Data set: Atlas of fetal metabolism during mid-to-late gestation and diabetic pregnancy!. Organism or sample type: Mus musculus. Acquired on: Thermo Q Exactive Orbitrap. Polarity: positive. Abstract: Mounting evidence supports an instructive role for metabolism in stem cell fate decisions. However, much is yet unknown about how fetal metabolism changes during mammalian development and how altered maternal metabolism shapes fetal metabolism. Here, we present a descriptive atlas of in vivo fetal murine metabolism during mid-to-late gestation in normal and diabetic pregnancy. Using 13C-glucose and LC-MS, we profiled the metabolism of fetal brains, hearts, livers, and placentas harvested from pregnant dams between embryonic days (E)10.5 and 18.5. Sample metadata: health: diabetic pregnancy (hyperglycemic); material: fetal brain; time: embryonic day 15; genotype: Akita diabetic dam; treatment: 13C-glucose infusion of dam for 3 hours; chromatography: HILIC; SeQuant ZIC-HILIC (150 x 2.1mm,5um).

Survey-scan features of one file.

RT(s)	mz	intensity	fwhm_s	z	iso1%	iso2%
1127	684.6917	1.2e4	31	-	-	-
1127	340.8029	1.1e4	24	-	-	-
1127	946.5712	1.1e4	34	-	-	-
1127	683.6925	1.1e4	34	-	-	-
1127	200.9205	1.0e4	62	-	-	-
1127	882.5724	9.1e3	52	-	-	-
1127	546.7489	9.0e3	27	-	-	-
1127	803.6246	8.2e3	34	-	-	-
1127	78.9747	8.1e3	31	-	-	-
1127	246.8812	6.0e3	17	-	-	-
1130	322.8569	1.9e5	24	1	5	21
1130	218.8653	1.3e5	24	-	-	-
1130	460.7686	9.5e4	27	-	-	-
1130	300.8105	9.4e4	24	-	-	-
1130	176.9366	7.7e4	17	-	-	-
1130	262.8549	7.2e4	27	-	-	-
1130	362.8104	6.1e4	24	-	-	-
1130	398.7686	5.6e4	27	-	-	-
1130	176.9013	5.1e4	31	-	-	-
1130	176.8663	5.1e4	13	-	-	-
1130	94.9542	4.9e4	20	-	-	-
1130	172.9190	4.4e4	75	-	-	-
1130	524.7668	3.1e4	24	-	-	-
1130	222.9011	2.5e4	27	-	-	-
1130	424.8106	2.4e4	27	-	-	-
1130	153.9574	2.4e4	93	-	-	-
1130	94.9330	2.4e4	21	-	-	-
1130	400.7667	2.2e4	24	-	-	-
1130	164.8972	2.0e4	31	-	-	-
1130	176.8596	1.9e4	13	-	-	-
1130	176.8639	1.8e4	24	-	-	-
1130	198.8980	1.7e4	27	-	-	-
1130	944.5747	1.7e4	38	-	-	-
1130	178.9363	1.6e4	17	-	-	-
1130	176.9067	1.5e4	17	-	-	-
1130	250.1551	1.5e4	27	-	-	-
1130	798.5920	1.4e4	48	-	-	-
1130	318.7824	1.4e4	17	-	-	-
1130	138.9626	1.3e4	13	-	-	-
1130	302.8086	1.2e4	24	-	-	-
1130	808.6597	1.1e4	24	-	-	-
1130	792.6346	1.1e4	38	1	63	-
1130	568.7106	1.1e4	48	-	-	-
1130	228.8850	1.0e4	21	-	-	-
1130	653.6917	9.1e3	20	-	-	-
1130	94.9251	8.9e3	17	-	-	-
1130	220.8633	8.8e3	24	-	-	-
1130	351.1302	8.4e3	97	-	-	-
1130	78.9486	8.4e3	20	-	-	-
1130	811.6120	8.1e3	21	-	-	-
1130	784.6143	7.8e3	31	-	-	-
1130	633.7147	7.8e3	45	-	-	-
1130	802.6247	7.5e3	24	-	-	-
1130	795.6375	7.2e3	31	-	-	-
1134	360.8126	1.9e5	27	-	-	-
1134	438.7868	1.6e5	24	-	-	-
1134	140.9172	1.5e5	27	-	-	-
1134	288.0058	1.2e5	58	1	9	18
1134	476.7426	1.1e5	27	-	-	-
1134	180.8710	1.1e5	24	-	-	-
1134	234.8392	1.0e5	24	-	-	-
1134	79.9901	9.9e4	27	-	-	-
1134	622.7247	9.5e4	34	1	12	47
1134	638.6985	8.9e4	31	1	11	57
1134	316.7843	8.5e4	24	-	-	-
1134	422.8128	8.4e4	27	-	-	-
1134	538.7428	8.4e4	27	-	-	-
1134	522.7690	7.7e4	27	-	-	-
1134	277.0939	7.2e4	79	1	14	-
1134	440.7847	6.1e4	24	-	-	-
1134	660.6803	5.6e4	45	1	21	67
1134	232.0397	5.5e4	65	-	-	-
1134	240.8730	5.0e4	27	-	-	-
1134	354.7786	4.9e4	27	-	-	-
1134	414.7427	4.8e4	24	-	-	-
1134	560.7243	4.5e4	34	1	21	38
1134	478.7407	4.4e4	27	-	-	-
1134	738.6539	3.7e4	27	-	-	-
1134	540.7408	3.6e4	24	-	-	-
1134	462.7665	3.5e4	24	-	-	-
1134	760.6361	3.2e4	52	1	34	80
1134	370.7527	3.0e4	24	-	-	-
1134	194.8765	2.8e4	83	-	-	-
1134	822.6362	2.8e4	31	-	-	-
1134	254.8642	2.7e4	69	-	-	-
1134	860.5924	2.4e4	38	-	-	-
1134	157.9792	2.2e4	72	-	-	-
1134	740.6531	2.0e4	31	1	72	-
1134	724.6797	1.8e4	31	-	-	-
1134	416.7408	1.8e4	27	-	-	-
1134	642.6985	1.8e4	48	-	-	-
1134	578.6963	1.7e4	28	-	-	-
1134	844.6177	1.7e4	45	-	-	-
1134	824.6353	1.6e4	31	-	-	-
1134	260.8980	1.6e4	31	-	-	-
1134	356.7765	1.6e4	20	-	-	-
1134	178.8473	1.5e4	13	-	-	-
1134	840.6101	1.5e4	21	1	45	80
1134	81.9882	1.4e4	20	-	-	-
1134	498.7245	1.4e4	31	-	-	-
1134	782.6157	1.3e4	31	-	-	-
1134	250.0084	1.3e4	21	-	-	-
1134	372.7506	1.3e4	24	-	-	-
1134	351.0979	1.2e4	27	-	-	-
1134	711.6566	1.2e4	31	-	-	-
1134	178.8085	1.2e4	24	-	-	-
1134	598.6792	1.1e4	52	-	-	-
1134	250.0366	1.1e4	48	-	-	-
1134	350.0058	1.0e4	55	-	-	-
1134	436.7236	9.8e3	27	-	-	-
1134	514.6977	9.5e3	31	-	-	-
1134	764.6351	9.1e3	27	-	-	-
1134	280.8433	7.8e3	17	-	-	-
1134	826.6362	7.6e3	17	-	-	-
1134	664.6778	7.0e3	35	-	-	-
1134	694.6820	7.0e3	20	-	-	-
1134	387.9618	6.6e3	62	-	-	-
1137	243.9798	1.2e5	38	-	-	-
1137	198.9223	6.3e4	65	-	-	-
1137	176.8483	6.3e4	17	-	-	-
1137	176.8139	4.6e4	24	-	-	-
1137	176.9388	4.6e4	24	-	-	-
1137	94.9050	4.1e4	24	-	-	-
1137	676.6544	4.0e4	27	-	-	-
1137	137.9799	3.7e4	93	-	-	-
1137	722.6798	3.3e4	38	-	-	-
1137	94.9551	3.1e4	24	-	-	-
1137	94.9325	2.9e4	20	-	-	-
1137	176.8813	2.8e4	27	-	-	-
1137	576.6982	2.6e4	55	-	-	-
1137	421.1719	2.4e4	62	-	-	-
1137	280.8269	2.3e4	24	-	-	-
1137	678.6524	2.1e4	48	-	-	-
1137	216.9087	2.1e4	69	-	-	-
1137	838.6106	2.0e4	31	-	-	-
1137	98.9261	1.9e4	27	-	-	-
1137	245.9781	1.7e4	34	-	-	-
1137	862.5911	1.6e4	38	-	-	-
1137	778.6085	1.5e4	31	-	-	-
1137	646.7052	1.5e4	41	-	-	-
1137	380.7825	1.4e4	21	-	-	-
1137	691.6796	1.4e4	48	-	-	-
1137	342.8265	1.2e4	24	-	-	-
1137	692.6796	1.2e4	52	-	-	-
1137	878.5647	1.1e4	38	-	-	-
1137	698.6354	1.1e4	28	-	-	-
1137	846.6161	1.1e4	41	-	-	-
1137	178.8991	1.1e4	20	-	-	-
1137	236.8372	1.1e4	17	-	-	-
1137	174.8955	1.0e4	83	-	-	-
1137	922.5916	1.0e4	28	-	-	-
1137	614.6539	9.4e3	42	-	-	-
1137	649.6891	9.3e3	52	-	-	-
1137	611.7009	9.1e3	52	-	-	-
1137	780.6095	8.9e3	38	-	-	-
1137	180.8772	8.7e3	20	-	-	-
1137	652.6919	8.7e3	45	-	-	-
1137	702.6695	8.5e3	35	-	-	-
1137	159.9583	8.3e3	48	-	-	-
1137	699.6662	8.2e3	48	-	-	-
1137	138.9371	7.8e3	20	-	-	-
1137	133.9792	7.0e3	52	-	-	-
1137	174.9171	6.8e3	62	-	-	-
1141	776.6098	1.5e4	48	-	-	-
1141	112.9312	1.4e4	38	-	-	-
1141	960.5480	1.2e4	31	-	-	-
1141	669.6664	1.2e4	28	-	-	-
1141	750.6437	1.0e4	17	-	-	-
1141	599.7108	8.2e3	42	-	-	-
1141	784.6482	7.7e3	27	-	-	-
1141	719.6438	7.6e3	35	-	-	-
1141	154.9175	7.6e3	76	-	-	-
1141	139.9776	7.2e3	80	-	-	-
1144	742.6559	1.4e4	38	-	-	-
1144	876.5655	1.2e4	55	-	-	-
1144	791.6360	9.8e3	31	-	-	-
1144	610.7019	9.1e3	52	-	-	-
1144	619.6885	8.1e3	45	-	-	-
1148	279.0921	8.5e3	104	-	-	-
1151	134.0808	4.5e3	21	-	-	-
1155	250.1526	9.3e3	31	-	-	-
1158	592.7232	5.9e3	45	-	-	-
1162	212.0620	4.0e4	21	-	-	-
1162	212.0697	7.3e3	66	-	-	-
1162	156.9803	4.7e3	31	-	-	-
1165	198.0066	5.0e3	24	-	-	-
1169	418.7546	1.0e4	55	-	-	-
1169	118.1002	6.5e3	42	-	-	-
1169	84.0448	4.7e3	84	-	-	-
1169	127.0752	4.3e3	73	-	-	-
1172	336.8094	1.9e4	65	-	-	-
1172	372.7768	1.2e4	41	-	-	-
1172	500.7003	5.4e3	24	-	-	-
1172	173.1361	5.2e3	212	-	-	-
1172	228.8848	5.1e3	21	-	-	-
1176	212.1748	5.7e4	70	-	-	-
1176	212.1269	4.0e4	24	-	-	-
1176	290.8310	1.4e4	41	-	-	-
1176	536.6664	6.6e3	24	-	-	-
1176	374.7746	6.1e3	27	-	-	-
1176	456.7206	5.5e3	24	-	-	-
1176	280.8433	5.5e3	31	-	-	-
1176	298.8536	4.2e3	17	-	-	-
1176	187.0960	4.1e3	20	-	-	-
1179	234.8646	1.9e4	41	-	-	-
1179	332.7877	1.3e4	38	-	-	-
1179	292.8293	7.0e3	27	-	-	-
1179	177.0542	4.8e3	119	-	-	-
1179	118.0819	3.9e3	35	-	-	-
1182	332.8409	1.1e4	41	-	-	-
1182	454.7228	8.9e3	34	-	-	-
1182	520.6921	7.0e3	27	-	-	-
1182	252.8404	5.9e3	24	-	-	-
1182	118.0907	4.2e3	102	-	-	-
1186	250.8426	2.2e4	48	-	-	-
1186	356.8025	1.2e4	38	-	-	-
1186	250.8960	1.1e4	34	-	-	-
1186	320.8357	1.1e4	76	-	-	-
1186	212.8514	1.0e4	38	-	-	-
1186	438.7488	9.8e3	41	-	-	-
1186	236.8627	7.7e3	38	-	-	-
1186	628.7326	6.0e3	14	-	-	-
1186	492.7653	5.0e3	17	-	-	-
1186	346.8366	4.9e3	21	-	-	-
1186	414.7874	4.7e3	20	-	-	-
1186	300.2008	4.4e3	66	-	-	-
1189	152.9198	2.7e4	83	-	-	-
1189	274.8575	1.7e4	24	-	-	-
1189	316.8144	1.3e4	34	-	-	-
1189	212.0724	1.1e4	73	-	-	-
1189	212.1378	1.1e4	42	-	-	-
1189	410.8183	1.1e4	28	-	-	-
1189	196.8778	1.0e4	25	-	-	-
1189	366.8207	9.0e3	21	-	-	-
1189	372.8622	8.0e3	24	-	-	-
1189	220.8892	7.9e3	24	-	-	-
1189	316.8672	7.7e3	21	-	-	-
1189	294.8851	5.9e3	21	-	-	-
1189	371.9880	5.9e3	17	-	-	-
1189	212.9113	5.7e3	17	-	-	-
1189	282.8800	5.7e3	17	-	-	-
1189	276.8551	5.7e3	17	-	-	-
1189	99.0555	4.6e3	56	-	-	-
1193	212.0120	6.2e4	56	-	-	-
1193	218.8908	2.8e4	28	-	-	-
1193	211.9567	1.4e4	42	-	-	-
1193	394.8449	1.3e4	28	-	-	-
1193	428.8206	9.5e3	24	-	-	-
1193	328.8731	9.0e3	24	-	-	-
1193	422.7748	7.8e3	17	-	-	-
1193	235.9024	6.3e3	52	-	-	-
1193	184.1330	4.9e3	49	-	-	-
1193	398.8136	4.8e3	17	-	-	-
1193	189.1228	4.4e3	21	-	-	-
1196	142.0262	3.2e4	59	-	-	-
1196	266.8648	2.4e4	25	-	-	-
1196	234.8693	2.3e4	25	-	-	-
1196	258.8835	1.5e4	25	-	-	-
1196	328.8646	1.1e4	28	-	-	-
1196	300.8406	1.1e4	28	-	-	-
1196	212.9404	7.9e3	35	-	-	-
1196	118.0524	7.8e3	188	-	-	-
1196	200.9348	7.3e3	38	-	-	-
1196	244.9246	6.2e3	28	-	-	-
1200	144.9272	2.3e5	35	-	-	-
1200	289.9331	2.2e4	35	-	-	-
1200	272.0321	1.8e4	35	-	-	-
1200	312.8990	1.2e4	32	-	-	-
1200	234.9221	1.2e4	35	-	-	-
1200	158.9217	1.2e4	32	-	-	-
1200	219.9289	1.1e4	39	-	-	-
1200	235.9562	9.5e3	42	-	-	-
1200	454.8111	8.4e3	25	-	-	-
1200	222.9168	8.3e3	28	-	-	-
1200	278.9113	7.4e3	21	-	-	-
1200	312.8907	6.6e3	28	-	-	-
1200	204.9151	6.6e3	32	-	-	-
1200	322.9013	6.0e3	14	-	-	-
1200	406.8504	6.0e3	21	-	-	-
1200	313.9328	5.6e3	29	-	-	-
1200	200.1831	5.5e3	220	-	-	-
1200	350.8466	5.5e3	14	-	-	-
1200	316.8962	4.9e3	25	-	-	-
1203	209.0684	8.3e4	77	1	8	8
1203	184.9196	5.0e4	35	-	-	-
1203	202.9175	3.1e4	35	-	-	-
1203	218.8952	2.5e4	46	-	-	-
1203	178.9026	2.2e4	39	-	-	-
1203	356.8886	1.3e4	39	-	-	-
1203	434.8664	1.1e4	60	-	-	-
1203	250.8908	1.1e4	39	-	-	-
1203	290.9170	9.8e3	32	-	-	-
1203	228.0061	8.7e3	32	-	-	-
1203	218.0418	6.6e3	38	-	-	-
1203	391.9098	4.9e3	18	-	-	-
1203	228.9095	4.8e3	14	-	-	-
1203	138.9436	4.4e3	21	-	-	-
1203	394.8735	4.3e3	21	-	-	-
1203	169.0856	4.3e3	25	-	-	-
1207	136.9460	2.2e4	39	-	-	-
1207	390.8761	1.3e4	53	-	-	-
1207	242.9097	1.2e4	35	-	-	-
1207	284.8665	1.0e4	28	-	-	-
1207	367.9103	9.9e3	56	-	-	-
1207	438.8378	9.4e3	116	-	-	-
1207	271.2259	3.9e3	35	-	-	-
1210	212.0630	3.9e4	18	-	-	-
1210	378.8725	1.0e4	137	-	-	-
1210	180.9037	9.5e3	42	-	-	-
1210	308.8809	6.1e3	32	-	-	-
1210	225.1223	4.0e3	25	-	-	-
1214	201.1231	4.8e3	88	-	-	-
1214	421.3202	4.4e3	35	-	-	-
1214	206.1386	3.9e3	42	-	-	-
1217	212.1781	6.0e4	71	-	-	-
1217	175.1186	7.0e3	205	-	-	-
1221	422.8625	1.0e4	168	-	-	-
1221	102.0132	8.3e3	205	-	-	-
1221	144.0426	6.2e3	199	-	-	-
1224	262.9372	6.5e3	150	-	-	-
1224	458.8840	6.0e3	115	-	-	-
1224	292.9072	5.7e3	119	-	-	-
1224	171.0880	4.6e3	18	-	-	-
1228	140.9712	2.1e4	168	-	-	-
1228	406.8860	9.0e3	157	-	-	-
1228	106.9717	6.2e3	160	-	-	-
1228	133.0969	5.9e3	195	-	-	-
1228	232.1176	4.3e3	63	-	-	-
1228	112.0758	3.8e3	35	-	-	-
1231	168.9456	3.8e4	170	-	-	-
1231	88.0582	4.5e3	126	-	-	-
1231	101.0712	4.0e3	105	-	-	-
1235	340.0401	4.8e3	91	-	-	-
1235	201.1591	4.2e3	108	-	-	-
1235	288.1948	4.1e3	95	-	-	-
1235	117.0910	4.1e3	146	-	-	-
1235	199.0139	4.1e3	35	-	-	-
1239	212.1050	4.9e4	136	-	-	-
1239	212.1029	4.2e4	218	-	-	-
1239	219.9822	3.2e4	164	-	-	-
1239	145.0185	2.3e4	409	-	-	-
1239	240.0474	7.8e3	164	-	-	-
1239	118.1001	5.8e3	146	-	-	-
1239	278.9271	5.2e3	56	-	-	-
1239	447.3451	4.6e3	150	-	-	-
1239	524.8555	4.4e3	28	-	-	-
1239	174.1486	4.2e3	28	-	-	-
1239	143.0699	4.2e3	70	-	-	-
1239	205.1179	3.7e3	24	-	-	-
1242	212.0579	4.0e4	18	-	-	-
1242	142.9478	1.9e4	173	-	-	-
1242	277.9566	1.2e4	173	-	-	-
1242	184.9609	6.4e3	161	-	-	-
1242	360.9011	6.0e3	132	-	-	-
1242	180.9636	5.2e3	140	-	-	-
1242	187.0960	5.1e3	146	-	-	-
1242	296.9170	5.1e3	91	-	-	-
1242	284.2938	4.1e3	21	-	-	-
1245	186.0450	4.4e3	164	-	-	-
1245	384.2195	3.9e3	32	-	-	-
1245	104.0594	3.9e3	39	-	-	-
1249	257.1523	2.7e4	164	-	-	-
1249	163.0290	2.5e4	223	-	-	-
1249	212.0745	1.4e4	35	-	-	-
1249	164.9296	1.2e4	164	-	-	-
1249	212.1181	1.0e4	73	-	-	-
1249	228.9501	9.3e3	161	-	-	-
1249	362.8965	8.8e3	160	-	-	-
1249	206.9432	7.1e3	157	-	-	-
1249	223.9536	5.4e3	139	-	-	-
1249	188.0914	5.3e3	143	-	-	-
1249	161.0497	4.7e3	112	-	-	-
1249	253.1466	4.5e3	52	-	-	-
1249	382.1991	4.3e3	49	-	-	-
1249	415.9140	4.0e3	24	-	-	-
1252	171.1722	5.7e3	70	-	-	-
1252	274.9354	4.8e3	91	-	-	-
1256	212.0635	4.1e4	49	-	-	-
1256	234.9172	8.2e3	164	-	-	-
1256	313.9822	4.0e3	49	-	-	-
1256	134.0445	3.7e3	38	-	-	-
1259	165.0701	6.3e3	178	-	-	-
1259	200.1640	3.9e3	56	-	-	-
1263	212.0472	5.9e3	45	-	-	-
1267	212.1744	6.8e4	14	-	-	-
1267	178.9682	1.2e4	153	-	-	-
1267	245.0192	6.6e3	157	-	-	-
1267	306.9274	6.3e3	146	-	-	-
1267	240.9972	5.8e3	118	-	-	-
1267	220.9246	5.8e3	150	-	-	-
1267	104.0990	5.1e3	81	-	-	-
1267	299.3045	4.7e3	122	-	-	-
1267	142.1224	4.0e3	95	-	-	-
1270	273.9591	6.1e4	170	-	-	-
1270	212.0109	5.4e4	14	-	-	-
1270	220.1815	7.9e3	577	-	-	-
1270	99.0555	3.8e3	24	-	-	-
1270	294.0551	3.4e3	32	-	-	-
1274	450.0090	6.8e3	153	-	-	-
1274	423.1815	4.2e3	63	-	-	-
